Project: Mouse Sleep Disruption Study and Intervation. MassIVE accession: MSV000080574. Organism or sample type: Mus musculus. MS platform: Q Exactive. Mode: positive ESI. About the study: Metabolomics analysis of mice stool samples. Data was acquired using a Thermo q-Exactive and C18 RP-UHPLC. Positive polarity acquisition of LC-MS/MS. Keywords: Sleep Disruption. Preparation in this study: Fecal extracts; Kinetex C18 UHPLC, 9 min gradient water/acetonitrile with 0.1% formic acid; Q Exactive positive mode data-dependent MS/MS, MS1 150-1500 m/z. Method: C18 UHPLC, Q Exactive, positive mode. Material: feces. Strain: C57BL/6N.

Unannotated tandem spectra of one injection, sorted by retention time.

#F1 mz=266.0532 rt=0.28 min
m/z  Abund
122.0712  100.00
134.0324  35.91
144.0476  23.50
123.0748  7.98
168.0447  7.56
177.0500  6.06
73.0286  5.52
147.0394  4.47
150.0064  3.88
116.0706  3.81
84.0808  3.65
266.0518  3.60
97.0283  3.56
143.0188  3.54
85.0285  3.45
81.0448  3.29
158.9964  3.09
138.0341  2.88
183.0500  2.83
98.9752  2.69
137.1071  2.65
159.0395  2.63
203.0396  2.43
145.0510  2.39
221.1647  2.38
248.1123  2.37
70.0654  2.14
132.0340  2.06

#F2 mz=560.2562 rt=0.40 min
m/z  Abund
132.1019  100.00
86.0965  82.13
152.0567  13.42
97.0285  8.45
133.1052  5.67
115.0389  4.51
136.0617  4.50
87.0997  3.98
137.0458  3.46
211.0596  2.97
85.0286  2.55
70.0654  2.42
229.0710  2.36

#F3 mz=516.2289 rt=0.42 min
m/z  Abund
246.1334  100.00
137.0457  94.14
200.1280  44.17
228.1230  28.08
264.1438  22.47
218.1385  19.19
86.0965  12.57
247.1369  12.46
132.1018  8.40
138.0497  5.17
182.1175  4.63
201.1313  4.62
131.0576  4.50
70.0654  4.01
265.1481  3.56
136.0617  3.19
219.1422  2.45
229.1264  2.30
187.1075  2.28
88.0394  2.18
84.0808  2.16

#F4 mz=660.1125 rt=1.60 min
m/z  Abund
264.0175  100.00
453.0601  99.61
282.0279  79.05
454.0632  22.13
265.0209  10.51
238.0385  9.28
283.0308  8.36
246.0061  7.99
471.0714  4.35
256.0486  4.00
162.0550  3.96
220.0277  2.41
208.0607  2.29

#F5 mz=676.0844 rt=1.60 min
m/z  Abund
469.0325  100.00
378.0297  34.94
397.0470  29.25
424.0345  27.81
379.0360  26.86
470.0354  26.05
423.0267  25.71
396.0393  23.91
399.0620  16.48
425.0412  15.80
381.0530  15.44
380.0421  12.12
264.0175  11.74
353.0583  11.03
282.0293  10.59
453.0565  9.80
162.0553  8.46
398.0524  7.60
377.0200  7.53
350.0333  6.62
451.0221  5.31
236.0005  5.17
237.9805  5.07
219.9689  4.49
248.9714  4.43
395.0302  4.42
352.0491  4.27
351.0417  4.10

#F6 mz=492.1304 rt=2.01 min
m/z  Abund
301.0720  100.00
302.0748  14.69
214.0473  10.13
146.0690  3.31
226.0260  2.24

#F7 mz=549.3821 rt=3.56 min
m/z  Abund
549.3799  100.00
70.0653  7.14
86.0964  6.78
397.3070  5.05
107.0851  4.67
116.0697  3.72
81.0706  3.56
140.0678  3.22
165.2013  3.18
363.2523  3.04
137.0597  2.99
143.0874  2.92
235.1180  2.78
83.0855  2.70
93.0703  2.64
58.0739  2.52
55.0548  2.16

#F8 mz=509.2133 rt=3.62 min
m/z  Abund
411.2505  100.00
429.2607  49.61
412.2539  29.76
455.2892  15.06
430.2647  14.92
150.0915  11.82
437.2786  7.93
456.2932  5.12
438.2794  3.20
109.1013  3.00
67.0546  2.97
81.0701  2.89
72.0809  2.75

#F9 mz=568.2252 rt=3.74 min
m/z  Abund
527.1982  100.00
411.2205  75.73
429.2307  57.42
447.2416  39.45
393.2099  35.96
528.2018  31.23
412.2240  19.80
545.2085  19.23
430.2340  18.19
509.1877  17.10
448.2454  11.55
394.2151  9.64
491.1761  6.00
487.3026  5.37
546.2123  5.14
510.1913  5.13
465.2534  4.79
81.0699  4.16
107.0854  3.29

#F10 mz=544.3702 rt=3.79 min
m/z  Abund
131.0702  100.00
59.0496  85.30
103.0754  16.61
117.0909  9.95
132.0734  5.71
189.1117  5.37
89.0598  4.23
86.0965  3.81
175.1326  3.20
447.3465  2.56
177.0544  2.51
60.0529  2.47
85.0648  2.37
409.1839  2.16
355.2585  2.15
57.0340  2.08

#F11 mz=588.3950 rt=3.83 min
m/z  Abund
131.0702  100.00
59.0496  83.64
355.2632  20.90
103.0753  17.87
373.2736  16.59
117.0910  8.81
132.0733  6.60
356.2673  5.84
189.1120  4.76
89.0596  4.30
175.1329  3.97
374.2771  3.59
133.0858  3.26
447.3473  2.87
86.0966  2.85

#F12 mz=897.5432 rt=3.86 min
m/z  Abund
355.2631  100.00
373.2736  62.30
356.2663  21.39
374.2769  13.27
159.1169  7.76
337.2523  7.18
213.1635  6.96
161.1324  4.77
81.0700  4.14
147.1169  3.91
319.2419  3.75
145.1010  3.73
245.1539  3.59
241.1948  3.55
199.1478  3.54
247.1691  3.27
173.1321  2.77
313.2156  2.72
107.0854  2.62
133.1010  2.58
121.1012  2.54
215.1796  2.53
135.1166  2.50
227.1796  2.48
175.1484  2.47
185.1321  2.45
109.1012  2.29
119.0854  2.20

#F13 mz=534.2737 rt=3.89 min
m/z  Abund
465.2519  100.00
447.2417  85.35
443.2875  66.75
466.2553  27.56
429.2310  27.05
448.2451  20.70
444.2909  19.02
411.2203  18.35
401.2736  10.65
511.2590  9.41
86.0964  8.25
493.2455  7.59
430.2333  5.79
142.9384  5.66
412.2234  4.66
488.2665  3.81
445.2940  3.77
417.2338  3.76
402.2789  3.71
483.2637  3.70
512.2587  3.10
393.2098  3.09
81.0699  2.96
116.0704  2.96
84.9598  2.93
95.0852  2.86

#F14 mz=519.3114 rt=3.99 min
m/z  Abund
519.3122  100.00
447.2927  75.83
448.2957  22.35
369.2785  18.05
140.0681  11.27
387.2891  8.46
81.0699  4.32
109.0644  3.94
121.1011  2.05
109.1008  2.00
305.2448  1.70
93.0697  1.66
119.0855  1.59
159.1167  1.58

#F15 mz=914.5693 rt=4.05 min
m/z  Abund
355.2630  100.00
373.2737  98.68
374.2768  32.59
356.2662  30.69
408.3100  13.15
70.0654  5.38
391.2839  5.30
337.2521  4.92
72.0810  4.69
227.1797  4.69
86.0964  2.91
129.1022  2.66
241.1952  2.62
213.1643  2.29
84.0808  2.08
120.0807  2.01

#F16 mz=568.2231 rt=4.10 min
m/z  Abund
527.1990  100.00
411.2204  63.18
429.2303  56.79
447.2417  39.97
528.2026  30.54
393.2099  23.34
412.2231  21.14
545.2073  19.81
449.3324  19.32
430.2342  18.42
509.1876  15.43
448.2448  13.81
394.2134  6.36
491.1804  5.37
510.1908  4.45
81.0701  4.26
95.0855  3.98
145.1005  3.54
109.1011  3.37
137.0594  3.10
107.0856  3.01
227.8301  2.49
238.1946  2.39
87.9374  2.26

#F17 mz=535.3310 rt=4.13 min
m/z  Abund
445.3036  100.00
535.3312  44.60
142.9387  37.18
446.3061  27.61
403.2932  16.11
228.0477  12.82
285.0691  11.35
465.2511  9.73
140.0682  6.64
144.9340  6.52
404.2942  6.09
177.0536  5.23
81.0701  5.18
286.0729  4.67
392.1119  4.56
104.1067  4.41
149.0966  4.40
133.1010  4.29
499.3159  4.14
109.1007  3.80
70.0650  3.51
144.1015  3.50
99.0440  3.41
116.0700  3.30
391.1128  3.19
273.1829  3.14
175.1481  3.12
86.0965  3.03

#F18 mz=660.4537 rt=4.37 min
m/z  Abund
59.0496  100.00
131.0702  95.46
117.0908  18.91
103.0752  16.37
175.1331  6.25
132.0737  5.74
57.0340  4.94
86.0963  2.35
447.3476  2.35
189.1126  2.27

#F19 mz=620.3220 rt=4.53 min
m/z  Abund
230.0424  100.00
140.0680  33.94
620.3181  19.84
494.3444  18.52
231.0455  6.37
85.0286  6.28
516.9373  3.92
67.0546  3.56
446.7519  3.31
107.0855  3.05
118.0939  2.92
64.9779  2.88
103.9862  2.87
85.0231  2.67
52.0459  2.50

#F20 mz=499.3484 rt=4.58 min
m/z  Abund
499.3438  100.00
95.0857  2.28
140.0681  2.27
93.0698  2.11
116.0705  2.10
81.0701  1.72
156.0469  1.69
69.0703  1.68
219.0797  1.67
107.0855  1.66
159.1172  1.60
109.1012  1.57
111.0798  1.52
202.0524  1.30
482.3334  1.28
133.1012  1.23
86.0964  1.13
80.9484  1.12
67.0545  1.01
60.0762  0.86
53.0372  0.83

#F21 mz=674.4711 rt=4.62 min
m/z  Abund
359.2168  100.00
131.0702  81.01
59.0496  66.26
360.2206  26.05
103.0753  10.75
117.0910  6.09
189.1119  4.00
132.0735  3.92

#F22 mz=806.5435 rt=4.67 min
m/z  Abund
59.0496  100.00
131.0702  82.67
117.0909  16.83
103.0754  11.46
86.0965  4.70
132.0735  3.98
175.1323  3.51
447.3472  3.41
189.1116  3.05
57.0341  2.81
89.0600  2.63
641.8787  2.47
133.0861  2.34
448.9990  2.34
72.0811  2.33
603.9167  2.26
122.0039  2.18
141.9415  2.13
127.1145  2.12
140.0686  2.11
70.0655  2.04

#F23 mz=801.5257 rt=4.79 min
m/z  Abund
411.2505  100.00
413.2658  85.74
412.2542  42.11
414.2689  17.11

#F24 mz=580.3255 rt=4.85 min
m/z  Abund
162.0549  100.00
208.0603  84.91
355.2630  46.26
190.0497  46.09
356.2659  12.43
209.0638  9.22
146.0601  9.05
163.0582  8.39
191.0529  4.64
192.0652  4.54
174.0548  3.52
199.1484  3.19
145.1013  3.12
213.1639  2.92
81.0700  2.78
159.1172  2.67
245.1534  2.58
227.1790  2.50
121.1009  2.30
254.2029  2.21
105.0698  2.16
337.2530  2.13
107.0855  2.11
109.1012  2.06
135.1166  2.01

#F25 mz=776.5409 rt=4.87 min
m/z  Abund
59.0496  100.00
131.0702  48.32
117.0909  30.69
175.1326  8.61
103.0754  5.80
115.0753  5.37
103.0389  4.93
233.1754  4.50
57.0340  4.45

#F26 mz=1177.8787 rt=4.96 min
m/z  Abund
357.2787  100.00
358.2821  21.07
339.2680  10.01
375.2892  6.10
135.1164  4.32
215.1799  4.08
195.1373  3.71
221.1536  3.50
189.1640  3.38
95.0856  3.12
81.0700  2.98
201.1632  2.78
321.2563  2.73
161.1327  2.65
175.1483  2.62
107.0855  2.32
147.1170  2.25
181.1225  2.15
376.2914  2.15
207.1384  2.10
229.1946  2.10
247.1682  2.10
163.1479  2.08
